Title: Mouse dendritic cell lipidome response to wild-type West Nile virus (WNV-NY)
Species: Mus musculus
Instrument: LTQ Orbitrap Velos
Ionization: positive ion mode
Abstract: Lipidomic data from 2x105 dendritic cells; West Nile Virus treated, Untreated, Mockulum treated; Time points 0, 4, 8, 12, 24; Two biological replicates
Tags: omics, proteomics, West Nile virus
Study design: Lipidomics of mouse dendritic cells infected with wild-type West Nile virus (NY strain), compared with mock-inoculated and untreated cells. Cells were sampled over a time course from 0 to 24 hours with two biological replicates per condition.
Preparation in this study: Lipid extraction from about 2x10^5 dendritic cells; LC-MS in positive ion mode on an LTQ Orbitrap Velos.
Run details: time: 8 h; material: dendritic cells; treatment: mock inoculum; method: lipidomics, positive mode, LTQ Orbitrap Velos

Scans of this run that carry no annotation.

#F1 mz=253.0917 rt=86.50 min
{108.928, 100}
{116.969, 83}
{126.938, 12}
{132.964, 67}
{150.958, 21}
{168.986, 49}
{193.004, 12}
{211.033, 26}
{235.110, 74}
{235.184, 11}

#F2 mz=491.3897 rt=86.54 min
{281.257, 12}
{283.151, 15}
{403.183, 16}
{431.211, 17}
{449.481, 12}
{453.057, 15}
{455.243, 43}
{473.462, 100}
{474.256, 40}
{482.966, 12}

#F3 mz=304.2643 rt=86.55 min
{116.994, 1}
{118.985, 4}
{143.915, 1}
{155.928, 1}
{219.883, 1}
{237.892, 3}
{256.264, 1}
{286.219, 1}
{298.089, 1}
{304.264, 100}

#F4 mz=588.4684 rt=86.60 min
{142.057, 36}
{370.150, 20}
{447.281, 17}
{461.695, 19}
{530.382, 16}
{544.018, 21}
{552.560, 16}
{553.534, 30}
{570.510, 57}
{571.574, 100}

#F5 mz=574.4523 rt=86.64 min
{128.072, 100}
{312.127, 10}
{313.353, 10}
{434.167, 13}
{447.515, 22}
{464.201, 12}
{514.399, 24}
{515.246, 14}
{556.564, 74}
{557.508, 57}

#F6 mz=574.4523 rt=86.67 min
{128.130, 75}
{309.247, 12}
{399.079, 12}
{434.320, 12}
{447.531, 16}
{514.579, 13}
{523.901, 11}
{538.463, 19}
{556.576, 82}
{557.436, 100}

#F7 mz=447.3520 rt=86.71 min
{99.135, 23}
{141.081, 81}
{141.821, 1}
{149.077, 8}
{289.116, 100}
{307.196, 37}

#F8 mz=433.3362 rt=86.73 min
{85.114, 52}
{127.103, 72}
{141.131, 71}
{148.980, 28}
{275.094, 100}
{289.149, 90}
{293.179, 38}
{307.179, 36}
{320.940, 34}
{416.379, 24}

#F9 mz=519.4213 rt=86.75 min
{283.236, 38}
{293.307, 13}
{311.291, 32}
{370.231, 12}
{459.329, 28}
{477.402, 13}
{482.916, 13}
{501.451, 100}
{502.394, 46}
{503.239, 37}

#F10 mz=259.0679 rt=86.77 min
{147.154, 14}
{156.939, 33}
{159.148, 19}
{163.152, 14}
{177.219, 19}
{201.846, 14}
{203.104, 13}
{217.032, 42}
{231.281, 26}
{241.236, 100}

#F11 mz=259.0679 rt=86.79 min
{163.138, 26}
{185.104, 61}
{193.201, 25}
{199.104, 95}
{201.087, 26}
{203.117, 28}
{217.079, 100}
{227.175, 73}
{241.082, 88}
{242.045, 78}

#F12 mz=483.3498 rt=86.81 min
{227.197, 15}
{329.232, 41}
{343.256, 31}
{357.432, 16}
{368.424, 11}
{409.473, 13}
{423.326, 22}
{437.446, 11}
{465.465, 100}
{466.527, 35}

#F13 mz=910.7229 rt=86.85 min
{609.620, 71}
{651.639, 97}
{699.282, 100}
{778.346, 76}
{799.128, 72}
{817.594, 76}
{833.365, 70}
{839.269, 79}
{853.018, 78}
{893.142, 64}

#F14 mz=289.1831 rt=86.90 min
{106.087, 8}
{116.910, 20}
{125.001, 8}
{144.941, 11}
{162.975, 9}
{172.973, 100}
{174.916, 90}
{190.984, 11}
{224.967, 8}
{229.037, 26}

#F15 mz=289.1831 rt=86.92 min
{106.106, 15}
{107.048, 11}
{205.095, 12}
{225.034, 20}
{229.083, 100}
{229.986, 35}
{231.183, 20}
{243.120, 12}
{261.117, 15}
{271.147, 87}

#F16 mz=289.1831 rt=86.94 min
{149.094, 12}
{161.154, 14}
{183.172, 14}
{229.062, 100}
{229.957, 75}
{231.121, 22}
{238.059, 12}
{248.200, 23}
{271.259, 78}
{272.141, 21}

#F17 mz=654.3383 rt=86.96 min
{398.255, 4}
{509.613, 4}
{560.691, 3}
{593.918, 6}
{598.473, 8}
{612.261, 6}
{618.782, 3}
{632.219, 4}
{636.577, 23}
{637.463, 100}

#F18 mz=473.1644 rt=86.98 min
{116.969, 28}
{150.050, 7}
{195.038, 100}
{232.081, 5}
{237.085, 50}
{285.333, 7}
{288.087, 6}
{345.202, 5}
{369.764, 6}
{468.469, 6}

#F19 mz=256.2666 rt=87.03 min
{102.038, 12}
{180.010, 24}
{181.079, 13}
{196.150, 33}
{200.233, 10}
{214.258, 22}
{221.138, 13}
{228.219, 67}
{238.288, 100}
{239.176, 62}

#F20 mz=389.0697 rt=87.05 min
{195.140, 6}
{279.249, 7}
{329.261, 16}
{343.358, 8}
{347.272, 14}
{351.232, 6}
{353.346, 13}
{371.340, 100}
{372.316, 33}
{380.363, 12}

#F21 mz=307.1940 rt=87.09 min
{107.852, 7}
{109.102, 10}
{121.030, 79}
{130.031, 6}
{149.025, 100}
{161.011, 7}
{213.056, 32}
{226.148, 6}
{283.009, 7}

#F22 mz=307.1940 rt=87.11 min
{99.060, 9}
{141.116, 14}
{148.972, 100}
{166.982, 28}
{177.196, 4}
{191.188, 5}
{251.161, 5}
{261.263, 9}
{265.291, 4}
{289.165, 44}

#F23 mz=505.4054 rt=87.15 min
{207.219, 8}
{227.250, 11}
{235.284, 8}
{407.173, 8}
{445.287, 8}
{447.261, 11}
{487.467, 100}
{488.387, 80}
{496.728, 14}
{505.403, 78}

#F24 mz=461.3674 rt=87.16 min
{85.079, 36}
{99.100, 35}
{141.060, 78}
{148.978, 13}
{155.050, 50}
{289.074, 100}
{303.170, 71}
{307.229, 42}
{321.206, 44}
{443.271, 12}

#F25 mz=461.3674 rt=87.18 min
{99.060, 33}
{113.133, 7}
{141.078, 70}
{148.977, 13}
{155.086, 48}
{289.072, 100}
{303.195, 75}
{307.216, 43}
{321.284, 37}
{443.470, 14}

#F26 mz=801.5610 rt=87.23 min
{203.152, 8}
{219.088, 100}
{431.199, 2}
{560.378, 4}
{616.227, 3}
{671.565, 2}
{728.419, 6}
{783.092, 5}
{784.406, 26}
{785.395, 2}

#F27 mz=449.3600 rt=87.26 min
{85.111, 36}
{99.061, 22}
{141.111, 72}
{142.125, 62}
{289.224, 45}
{290.182, 100}
{291.158, 95}
{308.348, 32}
{309.204, 35}
{431.416, 38}

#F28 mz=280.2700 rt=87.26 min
{95.087, 6}
{109.102, 7}
{114.093, 4}
{123.118, 5}
{128.108, 4}
{165.166, 6}
{179.181, 4}
{245.229, 35}
{263.240, 57}
{280.267, 100}

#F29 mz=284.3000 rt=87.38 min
{158.108, 16}
{214.256, 5}
{223.007, 4}
{224.162, 4}
{248.260, 8}
{249.258, 43}
{256.258, 15}
{266.170, 34}
{267.207, 100}
{267.868, 6}

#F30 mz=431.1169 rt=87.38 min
{98.985, 100}
{136.854, 2}
{195.038, 4}
{208.955, 26}
{210.952, 8}
{311.300, 4}
{316.929, 20}
{343.024, 2}
{361.029, 8}
{413.081, 10}

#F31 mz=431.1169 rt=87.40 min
{208.945, 12}
{237.017, 75}
{318.871, 58}
{320.842, 100}
{343.036, 8}
{371.210, 8}
{375.110, 10}
{412.502, 11}
{413.195, 23}
{414.122, 8}

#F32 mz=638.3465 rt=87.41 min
{283.265, 2}
{311.295, 2}
{337.027, 4}
{338.029, 2}
{393.090, 6}
{394.092, 7}
{525.186, 9}
{526.188, 29}
{581.248, 12}
{582.252, 100}

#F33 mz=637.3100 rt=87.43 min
{337.026, 1}
{393.090, 6}
{525.185, 22}
{581.249, 100}
{637.311, 32}

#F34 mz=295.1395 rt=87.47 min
{95.087, 10}
{116.969, 82}
{122.911, 12}
{149.133, 15}
{178.975, 100}
{180.918, 79}
{196.985, 13}
{225.903, 10}
{235.039, 23}
{277.212, 14}

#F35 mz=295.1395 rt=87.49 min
{123.097, 7}
{169.053, 14}
{183.168, 6}
{193.039, 7}
{235.067, 24}
{237.141, 32}
{239.220, 7}
{253.242, 13}
{277.135, 100}
{278.255, 23}

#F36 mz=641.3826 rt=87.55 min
{194.979, 89}
{386.941, 10}
{552.658, 14}
{581.368, 24}
{583.493, 15}
{585.401, 28}
{622.726, 24}
{623.736, 100}
{624.654, 43}
{625.271, 12}

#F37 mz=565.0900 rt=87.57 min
{271.323, 8}
{335.204, 8}
{371.076, 100}
{453.204, 5}
{504.805, 5}
{505.597, 7}
{509.263, 85}
{546.663, 11}
{547.692, 39}
{548.583, 11}

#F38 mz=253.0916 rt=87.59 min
{95.086, 8}
{108.928, 98}
{109.102, 10}
{116.969, 100}
{132.964, 61}
{150.957, 20}
{168.986, 42}
{193.004, 11}
{211.033, 25}
{235.110, 82}

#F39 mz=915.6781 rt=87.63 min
{295.108, 21}
{589.580, 24}
{629.783, 20}
{630.426, 29}
{741.575, 26}
{828.044, 26}
{855.873, 46}
{857.915, 100}
{875.703, 45}
{898.068, 97}

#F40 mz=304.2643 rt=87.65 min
{118.985, 3}
{166.157, 1}
{204.174, 1}
{218.047, 1}
{224.773, 1}
{237.893, 3}
{244.954, 1}
{286.216, 2}
{304.264, 100}

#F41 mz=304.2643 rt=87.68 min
{150.169, 20}
{234.057, 16}
{241.108, 16}
{251.258, 14}
{261.219, 17}
{262.261, 15}
{268.334, 29}
{286.259, 54}
{287.186, 100}
{295.754, 15}

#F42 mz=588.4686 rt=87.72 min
{142.114, 84}
{255.113, 23}
{283.330, 30}
{493.151, 26}
{509.470, 19}
{528.449, 22}
{529.227, 28}
{553.506, 21}
{570.558, 82}
{571.464, 100}

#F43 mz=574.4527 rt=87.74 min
{128.085, 79}
{292.965, 13}
{294.897, 12}
{434.248, 26}
{514.410, 25}
{518.288, 22}
{539.446, 17}
{556.465, 73}
{557.440, 100}
{565.753, 13}

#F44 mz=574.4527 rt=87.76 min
{128.139, 72}
{326.204, 25}
{420.477, 38}
{434.236, 34}
{435.305, 20}
{447.319, 59}
{514.543, 42}
{538.541, 21}
{556.544, 100}
{557.542, 70}

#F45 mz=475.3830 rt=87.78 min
{99.115, 52}
{113.039, 53}
{141.170, 61}
{169.127, 54}
{289.140, 88}
{303.201, 96}
{307.313, 42}
{447.411, 39}
{457.465, 100}
{458.289, 46}

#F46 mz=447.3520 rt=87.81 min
{99.055, 17}
{141.136, 62}
{148.988, 5}
{286.695, 2}
{289.051, 100}
{307.218, 38}

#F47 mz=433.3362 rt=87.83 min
{127.037, 73}
{141.071, 79}
{149.034, 30}
{275.076, 100}
{289.116, 96}
{293.178, 45}
{307.204, 27}
{320.886, 67}
{322.966, 57}
{415.247, 24}

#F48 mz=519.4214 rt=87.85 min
{267.277, 13}
{283.201, 19}
{297.263, 20}
{311.253, 31}
{473.696, 12}
{475.461, 16}
{483.240, 20}
{501.456, 100}
{502.396, 36}
{503.397, 21}

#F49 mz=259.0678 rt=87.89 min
{147.072, 14}
{153.111, 10}
{175.056, 23}
{199.184, 10}
{215.250, 13}
{217.093, 80}
{227.139, 30}
{231.256, 12}
{241.220, 100}
{242.155, 14}

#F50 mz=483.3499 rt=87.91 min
{227.094, 16}
{329.262, 26}
{341.392, 10}
{343.315, 21}
{424.435, 15}
{425.382, 20}
{441.226, 11}
{447.318, 15}
{465.408, 100}
{466.464, 64}

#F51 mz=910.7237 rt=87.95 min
{312.236, 22}
{334.193, 22}
{554.351, 35}
{614.640, 26}
{630.657, 27}
{635.770, 41}
{696.840, 39}
{767.178, 28}
{850.937, 100}
{893.143, 58}

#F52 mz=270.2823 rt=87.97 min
{148.117, 5}
{158.128, 100}
{180.012, 6}
{197.082, 8}
{210.231, 14}
{211.140, 5}
{234.261, 12}
{242.272, 5}
{252.240, 83}
{253.159, 39}

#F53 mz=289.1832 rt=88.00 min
{106.087, 8}
{116.910, 16}
{144.942, 14}
{160.979, 7}
{162.975, 10}
{172.973, 100}
{174.916, 95}
{190.984, 11}
{229.037, 25}
{232.995, 7}

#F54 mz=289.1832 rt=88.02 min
{105.019, 8}
{189.172, 9}
{193.104, 8}
{229.058, 94}
{230.134, 42}
{243.187, 18}
{253.265, 18}
{261.307, 13}
{271.125, 100}
{271.872, 7}

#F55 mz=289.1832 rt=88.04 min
{111.110, 6}
{165.136, 17}
{207.258, 7}
{228.989, 66}
{230.053, 25}
{233.159, 12}
{246.117, 13}
{247.122, 10}
{271.153, 100}
{272.145, 10}

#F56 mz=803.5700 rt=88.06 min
{219.131, 100}
{220.150, 39}
{221.119, 14}
{709.193, 19}
{727.643, 13}
{741.881, 11}
{743.641, 32}
{784.594, 20}
{785.547, 71}
{786.532, 66}

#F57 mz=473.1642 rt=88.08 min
{116.969, 19}
{122.140, 4}
{128.074, 5}
{195.038, 100}
{237.086, 41}
{308.933, 4}
{334.266, 5}
{427.160, 5}
{440.518, 5}
{463.069, 5}

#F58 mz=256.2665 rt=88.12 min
{180.072, 30}
{198.223, 9}
{199.189, 13}
{210.168, 12}
{220.222, 16}
{221.169, 8}
{227.005, 11}
{228.252, 27}
{238.272, 100}
{239.176, 37}

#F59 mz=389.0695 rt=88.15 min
{233.982, 8}
{277.247, 12}
{279.179, 11}
{304.299, 14}
{315.122, 10}
{329.155, 13}
{345.236, 7}
{353.372, 12}
{371.250, 100}
{372.256, 86}

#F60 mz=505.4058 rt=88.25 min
{255.108, 12}
{283.319, 10}
{301.348, 8}
{311.219, 8}
{405.361, 9}
{445.394, 28}
{478.430, 14}
{487.556, 100}
{488.441, 74}
{497.016, 7}

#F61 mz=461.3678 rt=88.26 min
{85.094, 32}
{99.063, 45}
{141.058, 82}
{149.001, 16}
{155.056, 66}
{289.142, 100}
{303.251, 90}
{307.141, 45}
{321.261, 37}
{443.376, 14}

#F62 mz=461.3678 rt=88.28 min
{85.092, 36}
{99.099, 42}
{141.098, 77}
{149.043, 11}
{155.048, 48}
{289.070, 100}
{303.150, 78}
{307.192, 47}
{321.222, 36}
{443.440, 13}

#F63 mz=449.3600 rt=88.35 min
{99.128, 29}
{141.028, 86}
{142.102, 76}
{143.187, 21}
{289.186, 39}
{290.129, 80}
{291.207, 100}
{308.338, 32}
{309.296, 37}
{431.402, 27}

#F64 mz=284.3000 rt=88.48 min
{88.124, 3}
{116.142, 3}
{150.121, 3}
{158.147, 18}
{172.206, 3}
{222.882, 7}
{247.202, 7}
{249.277, 48}
{266.207, 26}
{267.255, 100}

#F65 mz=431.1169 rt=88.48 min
{98.985, 100}
{149.047, 2}
{195.037, 3}
{208.955, 24}
{210.952, 9}
{311.297, 4}
{316.929, 15}
{320.922, 3}
{361.029, 6}
{413.080, 6}

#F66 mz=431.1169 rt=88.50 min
{208.973, 17}
{237.033, 78}
{319.006, 69}
{320.944, 100}
{343.014, 13}
{371.160, 12}
{375.217, 12}
{412.482, 9}
{413.296, 41}
{414.307, 7}

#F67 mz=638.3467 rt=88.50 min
{283.267, 3}
{311.298, 3}
{337.027, 3}
{338.025, 2}
{393.091, 7}
{394.094, 7}
{525.185, 9}
{526.188, 31}
{581.248, 14}
{582.252, 100}

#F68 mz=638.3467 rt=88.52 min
{311.350, 1}
{525.161, 2}
{526.382, 3}
{581.337, 15}
{582.345, 100}
{583.432, 6}
{603.516, 2}
{619.608, 2}
{620.773, 9}
{621.532, 11}

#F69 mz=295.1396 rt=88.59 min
{183.121, 12}
{235.142, 20}
{237.164, 18}
{239.080, 11}
{249.269, 12}
{253.029, 14}
{263.194, 14}
{276.168, 10}
{277.280, 100}
{278.271, 9}

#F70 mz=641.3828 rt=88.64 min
{194.991, 100}
{267.214, 15}
{283.264, 38}
{523.362, 15}
{583.295, 16}
{585.383, 25}
{605.490, 14}
{622.768, 23}
{623.459, 50}
{624.415, 80}

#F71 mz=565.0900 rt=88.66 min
{271.170, 10}
{279.155, 7}
{281.256, 12}
{327.333, 7}
{335.214, 11}
{371.051, 100}
{509.203, 69}
{546.533, 13}
{547.431, 31}
{548.301, 25}

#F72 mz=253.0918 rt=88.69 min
{108.928, 100}
{109.103, 9}
{116.969, 83}
{126.939, 11}
{132.964, 58}
{150.957, 22}
{168.986, 47}
{193.004, 14}
{211.033, 26}
{235.110, 78}

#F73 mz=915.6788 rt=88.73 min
{417.385, 97}
{581.444, 64}
{629.625, 75}
{639.360, 60}
{801.975, 63}
{826.145, 62}
{856.250, 68}
{897.913, 79}
{898.914, 100}
{912.294, 74}

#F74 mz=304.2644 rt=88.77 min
{122.080, 14}
{232.213, 16}
{240.068, 12}
{244.095, 44}
{246.228, 14}
{247.250, 18}
{260.192, 18}
{268.736, 16}
{286.248, 100}
{287.309, 69}

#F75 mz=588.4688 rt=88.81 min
{142.077, 49}
{268.243, 9}
{369.392, 8}
{461.514, 8}
{526.405, 9}
{529.537, 9}
{530.348, 10}
{561.386, 9}
{570.400, 66}
{571.390, 100}

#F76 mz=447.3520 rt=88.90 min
{83.106, 2}
{99.133, 23}
{141.127, 77}
{149.062, 8}
{167.101, 2}
{287.306, 1}
{288.091, 3}
{289.174, 100}
{307.224, 41}
{429.391, 1}

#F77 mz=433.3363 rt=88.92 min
{127.075, 69}
{141.060, 78}
{148.986, 25}
{275.087, 92}
{289.136, 100}
{293.172, 50}
{307.181, 36}
{320.969, 60}
{322.991, 44}
{415.475, 21}

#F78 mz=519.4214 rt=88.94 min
{283.330, 24}
{293.330, 22}
{325.275, 8}
{431.367, 8}
{459.317, 8}
{475.309, 8}
{483.278, 10}
{501.515, 100}
{502.391, 25}
{503.371, 33}

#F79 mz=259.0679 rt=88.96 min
{137.039, 17}
{157.032, 11}
{165.127, 19}
{173.002, 11}
{175.223, 30}
{189.233, 15}
{199.121, 20}
{217.093, 67}
{223.186, 11}
{241.244, 100}

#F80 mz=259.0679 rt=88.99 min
{156.947, 34}
{173.150, 22}
{175.130, 18}
{185.102, 20}
{199.086, 23}
{200.149, 17}
{216.879, 37}
{227.222, 59}
{231.992, 26}
{241.204, 100}

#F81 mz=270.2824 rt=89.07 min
{158.127, 100}
{192.187, 10}
{210.192, 12}
{213.067, 4}
{228.197, 7}
{234.243, 6}
{238.256, 4}
{252.308, 58}
{253.173, 27}
{254.179, 5}

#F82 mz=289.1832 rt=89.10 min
{106.087, 8}
{116.910, 12}
{125.001, 8}
{144.942, 10}
{172.973, 100}
{174.916, 84}
{174.974, 6}
{190.984, 10}
{224.967, 6}
{229.037, 22}

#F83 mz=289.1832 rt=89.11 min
{165.133, 9}
{166.081, 15}
{175.164, 9}
{228.995, 100}
{230.064, 32}
{231.103, 10}
{243.272, 17}
{253.144, 14}
{271.182, 83}
{272.250, 22}

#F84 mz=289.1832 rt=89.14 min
{150.045, 12}
{183.076, 11}
{215.103, 12}
{228.987, 100}
{230.095, 46}
{231.101, 11}
{233.073, 14}
{243.264, 10}
{271.122, 85}
{272.242, 15}

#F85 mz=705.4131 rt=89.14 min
{174.880, 5}
{240.807, 5}
{259.068, 100}
{370.182, 6}
{371.800, 5}
{469.335, 19}
{499.821, 6}
{530.238, 5}
{577.476, 5}
{579.368, 8}

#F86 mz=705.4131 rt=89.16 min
{259.008, 65}
{469.332, 100}
{477.430, 2}
{503.433, 2}
{579.382, 3}
{643.366, 2}
{645.366, 6}
{647.723, 2}
{686.856, 2}
{687.544, 6}

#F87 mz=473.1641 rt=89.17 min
{116.969, 15}
{153.195, 4}
{165.824, 4}
{176.983, 5}
{195.038, 100}
{237.085, 43}
{267.193, 4}
{278.843, 5}

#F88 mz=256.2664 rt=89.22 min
{102.135, 21}
{152.979, 10}
{156.086, 10}
{180.101, 56}
{196.152, 58}
{214.113, 45}
{220.215, 13}
{228.270, 29}
{238.219, 61}
{239.142, 100}

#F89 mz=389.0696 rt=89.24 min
{261.207, 7}
{304.269, 18}
{307.258, 9}
{315.307, 7}
{317.151, 7}
{327.196, 8}
{345.174, 11}
{371.223, 100}
{372.349, 61}
{373.449, 9}

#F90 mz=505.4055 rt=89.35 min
{209.125, 12}
{283.158, 24}
{427.866, 11}
{443.472, 15}
{445.412, 14}
{469.376, 19}
{478.294, 22}
{487.374, 100}
{488.254, 82}
{496.880, 30}

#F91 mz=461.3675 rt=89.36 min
{85.109, 37}
{141.065, 80}
{149.007, 10}
{155.109, 61}
{289.085, 100}
{303.128, 83}
{307.168, 45}
{321.280, 29}
{443.428, 13}
{444.290, 9}

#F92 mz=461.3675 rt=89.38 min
{99.087, 47}
{141.122, 76}
{149.006, 20}
{155.134, 48}
{289.226, 100}
{303.082, 76}
{307.164, 46}
{321.280, 40}
{443.377, 11}
{461.364, 14}

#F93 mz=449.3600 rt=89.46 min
{99.115, 34}
{100.133, 19}
{141.116, 73}
{142.106, 68}
{289.008, 28}
{290.128, 89}
{291.153, 100}
{308.253, 31}
{309.137, 39}
{431.362, 31}

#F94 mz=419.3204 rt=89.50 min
{127.052, 77}
{141.172, 13}
{149.085, 32}
{261.174, 11}
{275.171, 100}
{279.200, 14}
{293.232, 31}
{359.293, 14}
{401.305, 34}
{402.457, 17}

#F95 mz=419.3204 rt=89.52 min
{127.078, 58}
{149.061, 24}
{167.152, 12}
{261.227, 14}
{275.110, 100}
{289.280, 30}
{293.197, 17}
{359.275, 13}
{401.386, 34}
{402.347, 14}

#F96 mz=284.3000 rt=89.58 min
{151.113, 4}
{223.005, 7}
{224.229, 4}
{242.272, 5}
{247.249, 6}
{248.294, 9}
{249.279, 72}
{256.323, 36}
{266.265, 33}
{267.290, 100}

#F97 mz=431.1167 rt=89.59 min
{98.985, 100}
{195.039, 5}
{208.956, 26}
{210.952, 11}
{311.297, 8}
{316.929, 20}
{320.921, 4}
{360.035, 3}
{361.029, 6}
{413.080, 10}

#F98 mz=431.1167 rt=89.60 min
{208.957, 12}
{237.071, 100}
{318.915, 35}
{320.905, 77}
{343.070, 24}
{371.207, 11}
{375.195, 14}
{412.473, 16}
{413.272, 35}
{414.272, 17}

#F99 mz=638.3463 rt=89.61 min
{283.265, 2}
{311.296, 4}
{337.027, 5}
{356.264, 2}
{393.090, 10}
{394.094, 8}
{525.189, 9}
{526.188, 27}
{581.249, 15}
{582.252, 100}

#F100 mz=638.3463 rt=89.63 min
{526.310, 2}
{578.021, 1}
{581.540, 22}
{582.331, 100}
{583.424, 5}
{619.598, 1}
{620.643, 6}
{621.557, 20}

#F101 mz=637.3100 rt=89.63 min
{337.027, 2}
{393.090, 6}
{525.185, 21}
{581.248, 100}
{637.311, 31}

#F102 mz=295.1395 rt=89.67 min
{111.079, 13}
{116.969, 57}
{122.912, 12}
{150.943, 12}
{159.017, 20}
{178.975, 100}
{180.918, 83}
{196.987, 15}
{235.039, 12}
{277.203, 21}

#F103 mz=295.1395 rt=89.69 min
{181.193, 6}
{183.061, 7}
{207.166, 10}
{209.171, 6}
{221.196, 8}
{235.024, 23}
{237.124, 32}
{253.062, 7}
{277.228, 100}
{278.225, 12}

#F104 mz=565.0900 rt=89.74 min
{271.180, 10}
{309.341, 15}
{335.223, 12}
{371.030, 100}
{453.285, 12}
{508.612, 10}
{509.296, 70}
{546.503, 9}
{547.524, 40}
{548.486, 19}

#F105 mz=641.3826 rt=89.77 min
{194.993, 62}
{283.295, 23}
{311.701, 16}
{501.492, 18}
{565.446, 25}
{581.434, 39}
{583.467, 36}
{622.765, 21}
{623.656, 100}
{624.656, 55}

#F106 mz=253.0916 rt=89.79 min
{151.091, 11}
{169.060, 6}
{175.052, 9}
{177.034, 6}
{192.984, 100}
{195.060, 34}
{211.074, 97}
{217.165, 19}
{225.132, 13}
{235.140, 90}

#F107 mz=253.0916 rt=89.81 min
{59.088, 17}
{169.117, 9}
{176.948, 9}
{192.952, 100}
{195.050, 42}
{197.113, 10}
{207.217, 11}
{211.058, 71}
{221.167, 7}
{235.163, 49}

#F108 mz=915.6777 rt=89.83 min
{309.215, 39}
{467.965, 35}
{469.477, 43}
{560.765, 36}
{617.361, 33}
{687.689, 66}
{713.528, 36}
{813.827, 33}
{897.838, 100}
{898.823, 70}

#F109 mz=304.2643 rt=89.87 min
{107.120, 16}
{124.118, 9}
{149.088, 13}
{176.850, 14}
{209.211, 16}
{213.143, 15}
{241.039, 9}
{243.935, 24}
{286.183, 21}
{287.193, 100}

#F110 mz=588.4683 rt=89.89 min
{128.106, 10}
{142.147, 32}
{280.313, 9}
{370.191, 20}
{528.350, 15}
{530.491, 20}
{544.897, 15}
{552.867, 39}
{570.562, 100}
{571.503, 49}

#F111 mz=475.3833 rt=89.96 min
{141.120, 35}
{289.237, 59}
{303.229, 34}
{307.226, 34}
{317.230, 43}
{321.240, 42}
{335.326, 34}
{415.313, 33}
{457.455, 100}
{458.313, 48}

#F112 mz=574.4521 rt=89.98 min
{128.080, 54}
{293.020, 16}
{387.288, 15}
{434.143, 15}
{447.463, 35}
{490.249, 15}
{514.564, 14}
{516.424, 14}
{556.500, 100}
{557.537, 81}

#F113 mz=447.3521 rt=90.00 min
{83.112, 1}
{99.070, 17}
{141.065, 79}
{148.959, 7}
{289.091, 100}
{307.133, 38}

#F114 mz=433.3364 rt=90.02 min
{85.105, 39}
{127.144, 58}
{141.087, 72}
{148.989, 20}
{275.127, 84}
{289.128, 92}
{293.200, 28}
{307.310, 23}
{320.943, 100}
{322.918, 69}

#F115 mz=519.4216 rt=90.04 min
{291.237, 10}
{311.358, 20}
{427.342, 12}
{431.352, 11}
{459.327, 27}
{460.250, 18}
{477.241, 10}
{501.572, 100}
{502.535, 28}
{503.272, 22}

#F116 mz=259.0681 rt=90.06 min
{109.140, 20}
{156.943, 22}
{175.196, 42}
{199.174, 41}
{213.226, 26}
{215.200, 25}
{217.100, 100}
{223.259, 47}
{227.149, 57}
{242.202, 29}

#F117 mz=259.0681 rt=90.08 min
{157.046, 22}
{189.095, 9}
{199.164, 25}
{203.176, 17}
{217.060, 54}
{227.160, 20}
{230.224, 7}
{231.282, 8}
{241.182, 100}
{242.199, 10}

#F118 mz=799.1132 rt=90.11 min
{429.508, 61}
{524.605, 100}
{525.700, 72}
{545.588, 62}
{605.024, 54}
{723.181, 52}
{737.774, 53}
{739.756, 76}
{755.807, 64}
{781.715, 83}
